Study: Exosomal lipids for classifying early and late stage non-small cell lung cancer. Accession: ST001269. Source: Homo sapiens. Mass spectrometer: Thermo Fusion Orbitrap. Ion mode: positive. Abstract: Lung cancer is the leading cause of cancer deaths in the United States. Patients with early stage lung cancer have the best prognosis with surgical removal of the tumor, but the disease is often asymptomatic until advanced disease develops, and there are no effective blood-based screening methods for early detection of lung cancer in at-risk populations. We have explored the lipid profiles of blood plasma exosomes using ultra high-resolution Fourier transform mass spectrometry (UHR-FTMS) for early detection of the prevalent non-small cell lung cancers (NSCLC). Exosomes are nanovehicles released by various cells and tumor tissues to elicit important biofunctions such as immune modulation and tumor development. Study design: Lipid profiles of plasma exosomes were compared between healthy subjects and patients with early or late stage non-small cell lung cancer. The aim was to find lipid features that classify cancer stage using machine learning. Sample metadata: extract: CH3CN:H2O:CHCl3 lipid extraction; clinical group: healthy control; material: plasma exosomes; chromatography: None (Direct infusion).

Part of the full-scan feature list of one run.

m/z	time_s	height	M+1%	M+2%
372.220	82	1.4e5	-	-
869.700	82	1.3e5	-	-
610.326	82	1.3e5	-	-
371.227	82	1.2e5	-	-
604.442	82	1.2e5	-	-
871.715	82	1.1e5	-	-
643.622	82	1.1e5	-	-
715.429	82	1.1e5	-	-
794.612	82	1.1e5	-	-
338.342	88	2.3e7	-	-
753.614	88	1.4e6	-	-
371.101	88	1.2e6	-	-
879.741	88	6.4e5	-	-
787.604	88	5.6e5	-	-
896.770	88	4.1e5	-	-
529.462	88	2.6e5	-	-
701.410	88	1.8e5	-	-
851.710	88	1.7e5	-	-
672.577	88	1.4e5	-	-
610.489	88	1.4e5	-	-
485.388	88	1.4e5	-	-
652.419	88	1.4e5	-	-
496.340	88	1.4e5	-	-
792.708	88	1.4e5	-	-
853.805	88	1.3e5	-	-
428.255	88	1.3e5	-	-
261.185	88	1.2e5	-	-
752.607	88	9.6e4	-	-
203.081	93	7.3e5	-	-
371.316	93	1.3e5	-	-
883.764	93	1.2e5	-	-
874.776	93	1.2e5	-	-
682.487	104	1.5e6	-	-
782.570	104	1.4e6	-	-
235.169	104	1.3e6	12	-
902.817	104	1.3e6	-	-
786.601	104	1.3e6	-	-
900.801	104	1.2e6	-	-
433.241	104	9.3e5	-	-
685.436	104	8.0e5	47	14
